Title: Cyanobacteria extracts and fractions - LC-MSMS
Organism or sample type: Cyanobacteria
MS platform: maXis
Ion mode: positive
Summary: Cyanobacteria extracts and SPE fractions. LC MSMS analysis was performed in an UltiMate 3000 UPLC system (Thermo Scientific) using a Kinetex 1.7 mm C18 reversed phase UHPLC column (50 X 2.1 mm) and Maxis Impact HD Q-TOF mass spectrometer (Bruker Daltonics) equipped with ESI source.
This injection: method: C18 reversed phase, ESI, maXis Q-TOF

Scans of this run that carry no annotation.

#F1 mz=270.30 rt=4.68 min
84.93:2 136.95:2 184.19:2 186.20:29 187.21:4 270.30:100

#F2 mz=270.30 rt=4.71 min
97.96:2 102.10:4 136.95:2 170.94:2 184.19:4 186.20:39 187.21:4 270.30:100

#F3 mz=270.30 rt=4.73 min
102.94:2 130.98:2 132.90:3 136.95:3 150.91:2 160.90:2 162.90:2 184.19:3 186.20:40 187.21:6 188.90:2 226.62:2 270.30:100

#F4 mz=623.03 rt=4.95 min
269.92:4 287.93:4 289.93:5 331.94:9 351.95:8 353.95:4 393.96:17 413.97:14 415.97:13 455.98:16 457.98:5 475.99:19 477.98:30 478.98:4 540.00:89 541.01:9 558.02:29 559.02:4 623.03:100

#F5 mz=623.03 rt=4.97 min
287.93:4 289.93:5 331.94:8 351.95:7 393.96:17 413.97:11 415.96:10 455.98:15 457.98:5 475.99:17 477.99:29 540.00:81 541.01:9 558.02:27 623.03:100

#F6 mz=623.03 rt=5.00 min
289.93:5 331.94:9 351.95:6 353.95:4 393.96:15 413.97:11 415.96:12 455.98:16 457.98:5 475.99:16 477.99:29 478.98:4 540.00:76 541.01:10 558.02:25 559.02:4 623.03:100

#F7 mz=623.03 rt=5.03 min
269.92:5 289.93:6 329.95:4 331.94:9 351.95:8 353.95:4 393.96:21 413.97:14 415.97:13 455.98:19 457.98:6 475.99:20 477.98:34 478.98:4 540.00:97 541.01:11 558.02:29 623.03:100

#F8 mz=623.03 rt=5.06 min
289.93:6 291.93:4 331.94:9 351.95:6 353.95:4 393.96:18 413.97:12 415.97:11 455.98:14 457.98:7 475.99:17 477.99:29 478.98:4 540.00:82 541.01:8 558.02:26 623.03:100

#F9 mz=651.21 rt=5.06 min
475.21:10 491.20:7 503.20:9 504.21:17 505.22:19 506.23:35 521.22:10 529.19:9 531.20:22 532.21:15 536.19:9 537.22:9 538.21:18 539.23:8 547.19:20 548.20:15 549.21:33 550.18:8 550.22:14 551.19:31 564.20:52 565.20:15 566.21:100 567.22:20 568.23:13 576.19:7 593.20:10 651.21:64

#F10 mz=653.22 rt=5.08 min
477.22:6 491.20:8 494.22:8 502.20:6 503.20:10 504.21:14 505.22:10 506.23:20 507.22:11 522.23:10 523.19:12 531.21:13 532.21:19 537.21:20 538.21:9 539.23:10 548.20:10 549.22:14 550.22:9 551.20:21 552.19:8 564.20:6 566.21:100 567.22:37 568.22:18 593.20:9 609.24:7 653.23:96

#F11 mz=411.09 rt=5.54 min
119.06:7 224.01:4 232.91:4 250.96:4 303.16:3 411.09:100

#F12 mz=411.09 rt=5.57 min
82.92:5 200.60:5 231.06:5 251.00:5 324.88:5 411.09:100

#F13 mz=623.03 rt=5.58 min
289.93:5 331.94:7 351.95:5 373.95:3 393.96:15 413.97:9 415.97:9 455.98:13 457.98:4 475.99:13 477.98:24 540.00:76 541.01:8 558.02:23 623.03:100

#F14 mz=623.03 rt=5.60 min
269.92:5 289.93:5 291.93:4 331.94:10 351.95:6 373.96:4 393.96:19 413.97:11 415.97:12 455.98:15 457.98:6 475.99:21 477.98:34 540.00:84 541.00:10 558.02:29 559.02:3 623.03:100

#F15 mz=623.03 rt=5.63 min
289.93:5 329.95:4 331.94:11 351.95:6 353.94:4 393.96:17 413.97:12 415.96:11 455.98:16 457.98:6 475.99:19 477.99:31 540.00:80 541.00:10 558.01:27 623.03:100

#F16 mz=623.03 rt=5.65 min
125.97:4 289.93:5 331.94:9 351.95:7 393.96:15 413.97:10 415.97:10 455.98:14 457.98:4 475.99:18 477.99:31 478.99:4 540.00:77 541.01:8 558.02:26 623.03:100

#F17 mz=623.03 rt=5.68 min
269.92:4 289.93:6 290.92:4 311.94:4 331.94:13 351.95:8 353.95:4 373.96:5 393.96:24 413.97:13 415.97:14 455.98:18 457.98:7 475.99:20 477.99:35 540.00:96 541.01:12 558.02:33 623.03:100

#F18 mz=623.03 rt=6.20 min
269.92:5 289.93:8 291.93:4 331.94:11 333.94:4 351.95:9 353.95:5 393.96:22 395.96:5 413.97:13 415.96:11 455.98:18 457.98:7 475.99:19 477.99:34 540.00:90 541.01:11 558.01:29 623.03:100

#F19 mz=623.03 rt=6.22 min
289.93:4 291.93:4 331.94:8 351.95:7 353.94:4 393.96:19 413.97:11 415.97:11 455.98:15 457.98:5 475.99:18 477.99:32 478.98:5 540.00:81 541.01:10 558.01:25 623.03:100

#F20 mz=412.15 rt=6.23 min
80.76:4 178.05:4 179.07:100 180.07:17 218.98:4 270.86:4 356.08:24 357.08:9

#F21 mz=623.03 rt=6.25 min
269.92:4 287.94:4 289.93:8 331.94:11 349.96:4 351.95:8 353.95:5 373.96:5 393.96:19 413.97:12 415.97:12 455.98:19 457.98:6 475.99:22 477.99:35 540.00:90 541.01:9 558.02:31 623.03:100

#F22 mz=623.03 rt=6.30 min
269.92:4 289.93:5 290.92:4 291.92:4 331.94:9 351.95:6 373.95:4 393.96:17 413.97:11 415.97:12 455.98:16 457.98:5 475.99:17 477.98:30 540.00:80 541.01:10 558.01:26 623.03:100

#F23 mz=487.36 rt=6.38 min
221.90:4 328.89:6 485.11:63 487.11:24 487.36:100

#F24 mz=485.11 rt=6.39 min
128.93:3 214.90:2 390.80:2 485.11:100

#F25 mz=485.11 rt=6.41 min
225.05:1 230.89:1 485.11:100

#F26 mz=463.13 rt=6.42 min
149.02:8 167.03:7 207.01:22 209.00:4 223.05:61 224.05:17 225.03:91 226.03:17 227.02:11 266.99:8 281.04:39 282.04:13 283.02:12 285.00:17 286.00:4 297.07:6 299.05:100 300.05:29 301.05:16 355.06:10 356.06:5

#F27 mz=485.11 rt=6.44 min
118.98:2 220.92:2 259.96:2 262.88:2 485.11:100

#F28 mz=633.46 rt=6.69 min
158.94:3 262.91:3 294.87:4 372.89:3 633.46:100

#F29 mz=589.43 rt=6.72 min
128.93:2 168.92:3 200.93:3 262.91:2 386.85:4 404.84:2 589.35:2 589.43:100

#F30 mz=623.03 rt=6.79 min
289.93:6 331.94:10 351.95:6 393.96:17 395.96:4 413.97:11 415.97:10 455.98:16 457.98:5 475.99:18 477.99:31 540.00:87 541.01:10 558.01:27 623.03:100
